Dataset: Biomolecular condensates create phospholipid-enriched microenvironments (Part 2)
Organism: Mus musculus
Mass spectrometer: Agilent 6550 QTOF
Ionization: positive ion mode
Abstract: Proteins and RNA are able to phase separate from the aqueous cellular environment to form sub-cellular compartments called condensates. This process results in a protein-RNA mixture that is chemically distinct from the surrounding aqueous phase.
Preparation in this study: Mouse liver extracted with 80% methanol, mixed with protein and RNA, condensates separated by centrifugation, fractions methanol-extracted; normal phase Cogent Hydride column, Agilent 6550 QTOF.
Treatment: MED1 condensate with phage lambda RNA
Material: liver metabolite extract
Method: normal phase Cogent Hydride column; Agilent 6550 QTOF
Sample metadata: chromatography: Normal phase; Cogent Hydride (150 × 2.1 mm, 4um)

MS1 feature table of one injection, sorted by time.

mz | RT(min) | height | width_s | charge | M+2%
147.1 | 26.46 | 1.0e4 | 4 | - | -
433.2 | 26.46 | 8.1e3 | 6 | - | -
129.1 | 26.46 | 6.3e3 | 9 | - | -
184.1 | 26.48 | 2.1e4 | 5 | - | -
645.1 | 26.48 | 1.5e4 | 6 | - | -
153.1 | 26.48 | 7.1e3 | 4 | - | -
667.1 | 26.48 | 5.8e3 | 4 | - | -
375.0 | 26.50 | 5.1e3 | 4 | - | -
411.0 | 26.50 | 3.9e3 | 7 | - | -
353.0 | 26.51 | 3.1e4 | 7 | 1 | 10
721.0 | 26.51 | 5.2e3 | 4 | - | -
391.0 | 26.53 | 1.2e4 | 6 | - | -
209.1 | 26.53 | 5.0e3 | 8 | - | -
236.1 | 26.55 | 2.5e4 | 7 | - | -
226.2 | 26.55 | 1.5e4 | 5 | - | -
212.2 | 26.55 | 1.2e4 | 5 | - | -
428.9 | 26.55 | 8.1e3 | 12 | - | -
97.0 | 26.55 | 5.7e3 | 6 | - | -
143.1 | 26.56 | 2.1e4 | 13 | 1 | -
129.1 | 26.56 | 1.7e4 | 9 | - | -
242.3 | 26.56 | 1.7e4 | 5 | 1 | -
255.2 | 26.56 | 1.3e4 | 8 | - | -
102.1 | 26.56 | 7.8e3 | 8 | - | -
124.1 | 26.56 | 6.8e3 | 6 | - | -
564.9 | 26.56 | 6.1e3 | 4 | - | -
199.1 | 26.56 | 6.0e3 | 11 | - | -
580.9 | 26.58 | 3.2e4 | 5 | - | -
223.0 | 26.58 | 3.0e4 | 4 | 1 | -
284.1 | 26.58 | 2.8e4 | 3 | 1 | -
678.8 | 26.58 | 2.8e4 | 5 | - | -
209.1 | 26.58 | 2.6e4 | 4 | - | -
322.1 | 26.58 | 2.5e4 | 3 | - | -
316.9 | 26.58 | 2.2e4 | 4 | - | -
41.0 | 26.58 | 2.1e4 | 5 | - | -
218.9 | 26.58 | 2.1e4 | 6 | - | -
303.1 | 26.58 | 2.0e4 | 3 | - | -
266.2 | 26.58 | 1.7e4 | 4 | 1 | -
776.8 | 26.58 | 1.6e4 | 4 | - | -
130.1 | 26.58 | 1.6e4 | 10 | - | -
138.0 | 26.58 | 1.5e4 | 5 | - | -
484.9 | 26.58 | 1.5e4 | 5 | - | -
582.9 | 26.58 | 1.3e4 | 5 | - | -
206.1 | 26.58 | 1.2e4 | 5 | - | -
414.9 | 26.58 | 1.2e4 | 4 | - | -
227.1 | 26.58 | 1.2e4 | 5 | - | -
610.9 | 26.58 | 1.0e4 | 4 | - | -
185.1 | 26.58 | 1.0e4 | 5 | - | -
421.0 | 26.58 | 1.0e4 | 5 | - | -
512.9 | 26.58 | 9.8e3 | 4 | - | -
116.1 | 26.58 | 9.8e3 | 5 | - | -
130.1 | 26.58 | 9.6e3 | 6 | - | -
155.1 | 26.58 | 9.4e3 | 7 | - | -
122.1 | 26.58 | 8.9e3 | 7 | - | -
195.2 | 26.58 | 5.6e3 | 4 | - | -
152.1 | 26.58 | 5.2e3 | 3 | - | -
169.1 | 26.58 | 5.1e3 | 7 | - | -
208.9 | 26.58 | 4.9e3 | 8 | - | -
207.1 | 26.58 | 4.8e3 | 7 | - | -
189.1 | 26.58 | 4.5e3 | 9 | - | -
141.0 | 26.58 | 4.4e3 | 9 | - | -
466.9 | 26.58 | 4.3e3 | 10 | - | -
248.2 | 26.58 | 3.0e3 | 13 | - | -
761.0 | 26.58 | 3.0e3 | 13 | - | -
233.1 | 26.60 | 2.6e4 | 5 | - | -
125.1 | 26.60 | 1.7e4 | 6 | - | -
193.1 | 26.60 | 1.6e4 | 4 | - | -
278.2 | 26.60 | 1.5e4 | 5 | - | -
192.1 | 26.60 | 1.4e4 | 5 | - | -
116.1 | 26.60 | 1.4e4 | 4 | - | -
100.1 | 26.60 | 1.4e4 | 13 | - | -
383.0 | 26.60 | 1.4e4 | 10 | - | -
128.1 | 26.60 | 1.2e4 | 7 | - | -
234.1 | 26.60 | 1.2e4 | 5 | - | -
119.1 | 26.60 | 1.1e4 | 7 | - | -
161.1 | 26.60 | 1.1e4 | 4 | - | -
99.1 | 26.60 | 1.1e4 | 3 | - | -
120.9 | 26.60 | 1.1e4 | 6 | - | -
222.2 | 26.60 | 1.0e4 | 4 | - | -
130.1 | 26.60 | 1.0e4 | 8 | - | -
150.1 | 26.60 | 9.8e3 | 6 | - | -
155.1 | 26.60 | 9.7e3 | 5 | - | -
122.1 | 26.60 | 9.5e3 | 11 | - | -
94.1 | 26.60 | 9.1e3 | 3 | - | -
132.1 | 26.60 | 9.0e3 | 3 | - | -
162.1 | 26.60 | 8.9e3 | 5 | - | -
152.1 | 26.60 | 8.0e3 | 5 | - | -
154.1 | 26.60 | 7.8e3 | 4 | - | -
95.1 | 26.60 | 7.8e3 | 4 | - | -
157.1 | 26.60 | 7.8e3 | 6 | - | -
136.1 | 26.60 | 6.7e3 | 4 | - | -
252.2 | 26.60 | 6.1e3 | 6 | - | -
227.1 | 26.60 | 5.9e3 | 8 | - | -
421.9 | 26.60 | 5.9e3 | 14 | - | -
188.2 | 26.60 | 5.8e3 | 3 | - | -
220.1 | 26.60 | 5.7e3 | 4 | - | -
214.2 | 26.60 | 5.4e3 | 8 | - | -
279.2 | 26.60 | 5.1e3 | 4 | - | -
218.1 | 26.60 | 5.1e3 | 14 | - | -
250.1 | 26.60 | 4.8e3 | 4 | - | -
205.1 | 26.60 | 4.8e3 | 7 | - | -
164.1 | 26.60 | 4.8e3 | 4 | - | -
181.1 | 26.60 | 4.7e3 | 9 | - | -
194.1 | 26.60 | 4.6e3 | 10 | - | -
182.2 | 26.60 | 4.4e3 | 6 | - | -
84.1 | 26.60 | 4.3e3 | 13 | - | -
196.1 | 26.60 | 4.2e3 | 9 | - | -
182.1 | 26.60 | 4.1e3 | 8 | - | -
363.2 | 26.60 | 3.7e3 | 17 | - | -
292.2 | 26.60 | 3.2e3 | 5 | - | -
146.1 | 26.60 | 3.1e3 | 4 | - | -
240.2 | 26.60 | 3.0e3 | 10 | - | -
291.1 | 26.60 | 2.9e3 | 8 | - | -
120.1 | 26.60 | 2.6e3 | 9 | - | -
124.1 | 26.61 | 3.3e4 | 4 | - | -
115.1 | 26.61 | 2.8e4 | 6 | - | -
88.1 | 26.61 | 2.7e4 | 5 | - | -
128.1 | 26.61 | 2.2e4 | 6 | - | -
110.1 | 26.61 | 1.7e4 | 6 | - | -
142.1 | 26.61 | 1.6e4 | 5 | - | -
850.9 | 26.61 | 1.3e4 | 11 | 1 | -
126.1 | 26.61 | 1.3e4 | 8 | - | -
97.1 | 26.61 | 1.2e4 | 6 | - | -
109.1 | 26.61 | 1.1e4 | 6 | - | -
123.1 | 26.61 | 1.1e4 | 5 | - | -
168.1 | 26.61 | 8.4e3 | 5 | - | -
167.1 | 26.61 | 7.6e3 | 6 | - | -
852.9 | 26.61 | 7.3e3 | 11 | - | -
121.0 | 26.61 | 6.1e3 | 8 | - | -
87.1 | 26.61 | 5.1e3 | 5 | - | -
166.1 | 26.61 | 5.0e3 | 4 | - | -
114.1 | 26.61 | 5.0e3 | 5 | - | -
151.1 | 26.61 | 4.6e3 | 9 | - | -
133.1 | 26.61 | 4.6e3 | 10 | - | -
217.1 | 26.61 | 4.5e3 | 15 | - | -
142.1 | 26.61 | 3.6e3 | 10 | - | -
196.2 | 26.61 | 3.0e3 | 6 | - | -
205.2 | 26.61 | 3.0e3 | 8 | - | -
256.2 | 26.61 | 2.4e3 | 11 | - | -
239.2 | 26.61 | 2.4e3 | 9 | - | -
197.1 | 26.61 | 2.0e3 | 6 | - | -
246.2 | 26.63 | 1.9e4 | 9 | 1 | -
164.1 | 26.63 | 8.7e3 | 8 | - | -
203.2 | 26.63 | 7.5e3 | 3 | - | -
812.9 | 26.63 | 7.4e3 | 12 | 1 | -
191.1 | 26.63 | 6.9e3 | 15 | - | -
320.2 | 26.63 | 6.3e3 | 8 | - | -
298.2 | 26.63 | 5.8e3 | 7 | - | -
98.1 | 26.63 | 4.8e3 | 9 | - | -
193.2 | 26.63 | 3.6e3 | 4 | - | -
429.2 | 26.63 | 2.2e3 | 5 | - | -
85.1 | 26.65 | 9.8e3 | 8 | - | -
239.1 | 26.65 | 5.3e3 | 8 | - | -
241.2 | 26.65 | 4.8e3 | 17 | - | -
834.9 | 26.65 | 4.2e3 | 12 | - | -
796.9 | 26.65 | 3.9e3 | 5 | - | -
381.2 | 26.65 | 2.6e3 | 5 | - | -
355.0 | 26.65 | 2.6e3 | 7 | - | -
153.1 | 26.65 | 2.4e3 | 4 | - | -
181.2 | 26.65 | 2.3e3 | 4 | - | -
383.3 | 26.66 | 1.4e4 | 27 | - | -
301.2 | 26.66 | 4.3e3 | 7 | - | -
315.2 | 26.66 | 4.2e3 | 11 | - | -
329.3 | 26.66 | 4.0e3 | 5 | - | -
401.2 | 26.66 | 3.0e3 | 15 | - | -
313.3 | 26.66 | 2.8e3 | 5 | - | -
271.2 | 26.66 | 2.6e3 | 5 | - | -
341.3 | 26.66 | 2.2e3 | 4 | - | -
737.0 | 26.68 | 1.6e4 | 10 | 1 | -
775.0 | 26.68 | 1.5e4 | 9 | 1 | -
88.1 | 26.68 | 1.3e4 | 6 | - | -
739.0 | 26.68 | 6.7e3 | 8 | - | -
777.0 | 26.68 | 6.6e3 | 10 | - | -
146.2 | 26.68 | 4.5e3 | 4 | - | -
814.9 | 26.68 | 3.9e3 | 11 | - | -
155.2 | 26.68 | 3.8e3 | 4 | - | -
371.3 | 26.68 | 3.3e3 | 6 | - | -
354.0 | 26.68 | 2.9e3 | 7 | - | -
341.3 | 26.68 | 2.8e3 | 6 | - | -
383.3 | 26.68 | 2.7e3 | 6 | - | -
197.2 | 26.68 | 2.6e3 | 7 | - | -
1105.0 | 26.68 | 2.6e3 | 6 | - | -
385.0 | 26.68 | 2.2e3 | 7 | - | -
473.3 | 26.68 | 2.0e3 | 5 | - | -
397.3 | 26.68 | 1.9e3 | 4 | - | -
119.1 | 26.70 | 1.6e4 | 46 | - | -
384.0 | 26.70 | 1.2e4 | 21 | 1 | -
461.4 | 26.70 | 9.5e3 | 12 | - | -
759.0 | 26.70 | 6.5e3 | 9 | - | -
128.1 | 26.70 | 6.1e3 | 4 | - | -
277.1 | 26.70 | 5.1e3 | 15 | - | -
1067.1 | 26.70 | 4.9e3 | 7 | - | -
109.1 | 26.70 | 4.4e3 | 7 | - | -
329.2 | 26.70 | 4.3e3 | 7 | - | -
245.1 | 26.70 | 3.4e3 | 7 | - | -
230.2 | 26.70 | 2.8e3 | 8 | - | -
229.1 | 26.70 | 2.6e3 | 8 | - | -
257.2 | 26.70 | 2.2e3 | 6 | - | -
192.1 | 26.71 | 1.0e4 | 13 | - | -
153.1 | 26.71 | 1.0e4 | 7 | - | -
180.1 | 26.71 | 8.0e3 | 7 | - | -
